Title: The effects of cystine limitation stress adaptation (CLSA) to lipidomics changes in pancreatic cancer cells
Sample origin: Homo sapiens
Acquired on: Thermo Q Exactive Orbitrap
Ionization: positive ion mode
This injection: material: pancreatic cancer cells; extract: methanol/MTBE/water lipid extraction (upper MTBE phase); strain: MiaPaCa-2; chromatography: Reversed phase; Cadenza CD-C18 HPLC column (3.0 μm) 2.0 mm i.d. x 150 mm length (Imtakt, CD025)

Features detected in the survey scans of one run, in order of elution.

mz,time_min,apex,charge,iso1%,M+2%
344.2432,24.59,1.5e6,-,-,-
836.6528,24.59,1.4e6,-,-,-
536.3433,24.59,1.1e6,-,-,-
416.2644,24.59,1.0e6,-,-,-
372.2746,24.59,9.2e5,-,-,-
416.3008,24.59,8.5e5,-,-,-
404.3009,24.59,7.5e5,-,-,-
522.3274,24.59,7.0e5,-,-,-
576.3747,24.59,6.7e5,-,-,-
260.1858,24.59,6.7e5,-,-,-
476.2860,24.59,6.6e5,-,-,-
348.2746,24.59,5.3e5,-,-,-
388.2332,24.59,5.2e5,-,-,-
435.2791,24.59,5.2e5,-,-,-
414.2853,24.59,4.8e5,-,-,-
316.2848,24.59,4.1e5,-,-,-
300.2170,24.59,4.1e5,-,-,-
394.2803,24.59,3.6e5,-,-,-
186.2132,24.59,3.6e5,-,-,-
406.2801,24.64,3.0e6,-,-,-
432.2958,24.64,2.1e6,1,34,-
828.6819,24.64,1.6e6,-,-,-
774.6372,24.64,1.6e6,1,40,-
808.6214,24.64,1.5e6,1,43,-
318.2275,24.64,1.2e6,-,-,-
422.2751,24.64,1.2e6,-,-,-
400.2696,24.64,8.4e5,-,-,-
474.3065,24.64,8.3e5,-,-,-
330.2640,24.64,6.9e5,-,-,-
508.3122,24.64,6.8e5,-,-,-
480.3171,24.64,6.5e5,-,-,-
532.3489,24.64,5.8e5,-,-,-
314.2327,24.64,5.7e5,-,-,-
421.2630,24.64,5.0e5,-,-,-
552.3385,24.64,5.0e5,-,-,-
408.2595,24.64,4.6e5,-,-,-
594.3850,24.64,4.6e5,-,-,-
392.3005,24.64,4.0e5,-,-,-
960.7346,24.70,4.9e6,1,55,18
418.2800,24.70,4.6e6,1,23,-
920.7105,24.70,4.4e6,1,50,20
619.5274,24.70,3.5e6,1,38,-
462.3062,24.70,3.4e6,-,-,-
822.6735,24.70,3.4e6,1,60,-
448.2906,24.70,2.6e6,-,-,-
446.3113,24.70,2.1e6,-,-,-
786.6368,24.70,1.6e6,1,46,-
492.3171,24.70,1.4e6,-,-,-
520.3485,24.70,1.2e6,-,-,-
478.3014,24.70,1.2e6,1,16,-
946.7258,24.70,9.5e5,1,67,-
341.3040,24.70,8.4e5,-,-,-
327.0082,24.70,8.3e5,-,-,-
655.5989,24.70,8.1e5,-,-,-
848.6890,24.70,7.5e5,-,-,-
450.3066,24.70,7.3e5,-,-,-
504.3536,24.70,7.0e5,-,-,-
490.3014,24.70,6.9e5,-,-,-
406.2438,24.70,6.7e5,-,-,-
446.2753,24.70,6.7e5,-,-,-
490.3379,24.70,6.6e5,-,-,-
550.3587,24.70,6.5e5,-,-,-
518.3329,24.70,6.0e5,-,-,-
548.3435,24.70,5.2e5,-,-,-
534.3278,24.70,5.1e5,-,-,-
365.2369,24.70,4.2e5,-,-,-
286.2378,24.70,4.2e5,-,-,-
562.3588,24.70,4.0e5,-,-,-
377.2724,24.70,3.9e5,-,-,-
344.2797,24.70,3.8e5,-,-,-
824.6984,24.74,4.3e6,1,59,-
789.6846,24.74,3.3e6,1,36,-
390.2850,24.74,2.3e6,-,-,-
388.2694,24.74,2.0e6,-,-,-
348.2381,24.74,1.8e6,1,25,-
392.2644,24.74,1.8e6,1,24,-
332.2432,24.74,1.5e6,1,21,-
420.2960,24.74,1.4e6,-,-,-
464.3226,24.74,1.1e6,-,-,-
436.2909,24.74,1.0e6,-,-,-
492.4050,24.74,9.4e5,-,-,-
364.2695,24.74,8.5e5,-,-,-
316.2484,24.74,7.5e5,-,-,-
444.2959,24.74,6.0e5,-,-,-
452.2858,24.74,4.9e5,-,-,-
390.2124,24.74,4.6e5,-,-,-
142.1592,24.74,4.5e5,-,-,-
188.1646,24.74,4.4e5,-,-,-
320.2431,24.74,4.2e5,-,-,-
235.2381,24.74,4.2e5,-,-,-
472.3275,24.74,3.5e5,-,-,-
388.3058,24.74,3.4e5,-,-,-
758.6057,24.79,1.6e6,1,54,-
246.1701,24.79,8.3e5,-,-,-
506.3330,24.79,8.1e5,-,-,-
360.2745,24.79,7.4e5,-,-,-
386.2903,24.79,5.6e5,-,-,-
272.1857,24.79,4.8e5,-,-,-
886.6528,24.79,3.9e5,-,-,-
196.2061,24.79,3.6e5,-,-,-
676.6243,24.85,2.4e6,1,43,-
374.2538,24.85,2.0e6,1,25,-
650.6086,24.85,1.1e6,1,32,-
788.6156,24.85,1.0e6,1,54,-
760.7170,24.85,8.8e5,-,-,-
386.2539,24.85,8.3e5,-,-,-
403.2889,24.85,5.6e5,-,-,-
494.3331,24.85,4.9e5,-,-,-
320.1703,24.85,4.4e5,-,-,-
477.3254,24.85,3.6e5,-,-,-
760.5850,24.90,2.5e6,-,-,-
346.2588,24.90,1.7e6,-,-,-
786.6009,24.90,8.2e5,-,-,-
810.6366,24.90,8.1e5,-,-,-
407.2837,24.90,7.4e5,-,-,-
404.2279,24.90,4.4e5,-,-,-
630.6170,24.96,5.4e6,1,43,-
670.6108,24.96,4.8e6,1,46,-
830.7088,24.96,2.5e6,1,53,22
706.6824,24.96,2.0e6,-,-,-
330.2275,24.96,1.3e6,-,-,-
193.1436,24.96,5.1e5,-,-,-
612.5925,24.96,4.8e5,-,-,-
227.1278,24.96,4.8e5,-,-,-
674.6444,25.00,2.2e6,1,63,-
358.2588,25.00,1.3e6,-,-,-
775.7650,25.00,1.2e6,-,-,-
880.7150,25.00,7.2e5,-,-,-
502.3379,25.00,7.1e5,-,-,-
466.3015,25.00,4.2e5,-,-,-
506.2964,25.00,4.2e5,-,-,-
476.3222,25.05,1.4e6,-,-,-
274.2013,25.05,8.3e5,-,-,-
408.2959,25.05,7.0e5,-,-,-
202.1802,25.05,6.2e5,-,-,-
141.0910,25.05,4.3e5,-,-,-
566.3535,25.05,4.1e5,-,-,-
156.1577,25.05,3.9e5,-,-,-
347.2622,25.05,3.8e5,-,-,-
187.2187,25.05,3.7e5,-,-,-
896.7100,25.11,3.1e6,1,67,19
1194.8569,25.11,1.5e6,1,76,-
188.1282,25.11,7.1e5,-,-,-
374.2174,25.11,5.7e5,-,-,-
155.1067,25.11,4.3e5,-,-,-
493.3204,25.11,3.7e5,-,-,-
654.6031,25.16,7.3e5,-,-,-
190.1075,25.16,3.8e5,-,-,-
152.0707,25.16,3.6e5,-,-,-
237.1697,25.16,3.5e5,-,-,-
306.2276,25.16,3.4e5,-,-,-
676.6238,25.22,2.3e6,1,34,-
628.5874,25.22,1.9e6,-,-,-
1158.7864,25.22,1.8e6,1,63,-
854.7007,25.22,1.0e6,1,67,-
816.6819,25.22,1.0e6,-,-,-
383.3309,25.22,8.7e5,-,-,-
906.7312,25.22,8.4e5,-,-,-
930.7725,25.22,3.5e5,-,-,-
208.1697,25.22,3.5e5,-,-,-
249.2537,25.22,3.4e5,-,-,-
217.1072,25.27,9.7e5,-,-,-
734.6057,25.27,7.5e5,-,-,-
680.6669,25.27,7.4e5,-,-,-
850.6293,25.27,7.1e5,-,-,-
630.6188,25.27,6.3e5,-,-,-
152.1071,25.27,4.5e5,-,-,-
318.2640,25.27,4.2e5,-,-,-
681.6883,25.31,3.8e6,1,39,-
934.8068,25.31,3.4e6,1,59,28
709.7184,25.31,3.3e6,1,56,-
850.7132,25.31,3.2e6,1,55,20
854.6622,25.31,2.9e6,1,69,20
695.7025,25.31,2.6e6,1,52,-
735.7333,25.31,1.9e6,-,-,-
892.7600,25.31,1.8e6,1,56,-
604.6021,25.31,1.8e6,-,-,-
906.7756,25.31,1.6e6,1,46,-
920.7903,25.31,1.2e6,1,53,-
192.1384,25.31,6.4e5,-,-,-
488.3224,25.31,5.3e5,-,-,-
852.6477,25.37,4.2e6,1,69,-
818.6628,25.37,1.4e6,1,50,-
878.6632,25.37,1.4e6,1,69,-
922.7259,25.37,7.3e5,-,-,-
367.3361,25.37,4.7e5,-,-,-
347.2259,25.37,3.9e5,-,-,-
421.2995,25.37,3.5e5,-,-,-
908.7906,25.43,5.1e6,1,57,-
866.7443,25.43,2.8e6,-,-,-
880.7599,25.43,2.0e6,1,86,-
894.7749,25.43,1.9e6,1,81,-
817.6861,25.43,6.7e5,-,-,-
448.2546,25.43,4.0e5,-,-,-
996.7323,25.48,4.0e6,-,-,-
782.7022,25.48,3.3e6,-,-,-
1075.8711,25.48,3.1e6,-,-,-
882.7743,25.48,2.3e6,1,75,-
650.6445,25.48,2.0e6,-,-,-
876.7288,25.48,1.9e6,-,-,-
